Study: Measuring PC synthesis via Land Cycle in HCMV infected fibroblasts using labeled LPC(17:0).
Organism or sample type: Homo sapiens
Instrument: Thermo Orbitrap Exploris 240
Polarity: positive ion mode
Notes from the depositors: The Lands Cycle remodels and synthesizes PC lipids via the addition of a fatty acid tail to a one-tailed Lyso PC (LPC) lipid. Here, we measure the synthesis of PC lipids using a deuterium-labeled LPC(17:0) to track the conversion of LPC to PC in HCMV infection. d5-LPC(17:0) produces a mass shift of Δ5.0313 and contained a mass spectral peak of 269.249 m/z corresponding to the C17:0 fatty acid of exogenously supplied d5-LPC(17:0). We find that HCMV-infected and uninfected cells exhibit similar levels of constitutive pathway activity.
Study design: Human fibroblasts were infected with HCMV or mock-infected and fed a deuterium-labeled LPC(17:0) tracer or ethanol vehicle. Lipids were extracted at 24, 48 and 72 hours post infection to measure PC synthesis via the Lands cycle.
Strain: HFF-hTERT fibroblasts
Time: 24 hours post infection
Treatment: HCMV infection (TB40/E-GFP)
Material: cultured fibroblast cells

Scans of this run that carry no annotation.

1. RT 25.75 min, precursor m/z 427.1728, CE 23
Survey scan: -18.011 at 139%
Peak m/z	RA
52.900	16.41
55.908	15.81
92.865	14.05
98.012	16.31
159.800	15.10
202.078	84.52
220.897	15.78
228.960	61.18
273.123	17.54
427.173	100.00

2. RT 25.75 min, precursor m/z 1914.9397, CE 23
Peak m/z	RA
164.994	17.07
186.507	19.54
202.078	100.00
228.966	77.54
235.090	17.85
269.583	17.00
556.645	18.91
1579.135	20.29

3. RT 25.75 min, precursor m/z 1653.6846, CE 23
Peak m/z	RA
202.078	100.00
239.931	19.02
246.722	20.40
417.697	20.03
1359.172	20.94
1494.873	21.44

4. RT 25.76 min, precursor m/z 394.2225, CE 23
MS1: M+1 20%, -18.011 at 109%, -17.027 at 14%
Peak m/z	RA
53.974	74.12
54.895	86.62
209.211	82.47
226.001	82.96
228.964	88.96
283.817	100.00
334.107	79.20

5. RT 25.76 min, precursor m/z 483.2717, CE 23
Peak m/z	RA
68.016	86.04
107.024	94.78
150.917	95.17
219.895	83.59
282.312	95.36
314.969	90.33
378.453	94.43
431.730	83.45
443.672	100.00

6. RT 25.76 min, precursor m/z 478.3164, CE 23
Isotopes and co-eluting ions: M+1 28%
Peak m/z	RA
71.899	19.60
202.090	39.36
228.968	100.00
360.652	21.98
371.448	17.90

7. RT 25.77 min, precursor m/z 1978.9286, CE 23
Peak m/z	RA
155.484	56.79
166.231	53.12
167.067	50.78
202.089	100.00
270.279	59.57
279.561	49.24
286.432	43.46
289.830	61.28
294.974	45.65
303.325	50.73
323.980	47.58
465.611	64.11
558.223	62.01
711.415	51.27
825.134	66.16
1429.902	55.57

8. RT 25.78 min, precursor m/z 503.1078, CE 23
Peak m/z	RA
83.088	26.86
88.978	33.15
167.056	38.94
202.090	53.47
281.051	43.12
297.924	27.78
299.062	100.00
309.367	29.74
415.038	78.03

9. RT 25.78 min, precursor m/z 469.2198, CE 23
Peak m/z	RA
102.014	20.06
233.892	19.95
260.958	19.51
380.254	20.57
469.218	100.00

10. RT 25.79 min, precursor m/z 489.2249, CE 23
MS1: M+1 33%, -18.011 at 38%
Peak m/z	RA
90.041	5.20
140.156	5.62
489.224	100.00

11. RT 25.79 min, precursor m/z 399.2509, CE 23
Peak m/z	RA
100.894	22.60
176.853	17.61
203.070	18.26
228.966	100.00

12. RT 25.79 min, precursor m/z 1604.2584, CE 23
Peak m/z	RA
192.499	77.25
218.364	79.10
296.424	74.95
354.201	95.46
355.466	81.20
474.927	84.96
502.145	85.99
612.297	84.67
923.335	100.00
989.010	82.47
1406.548	91.85
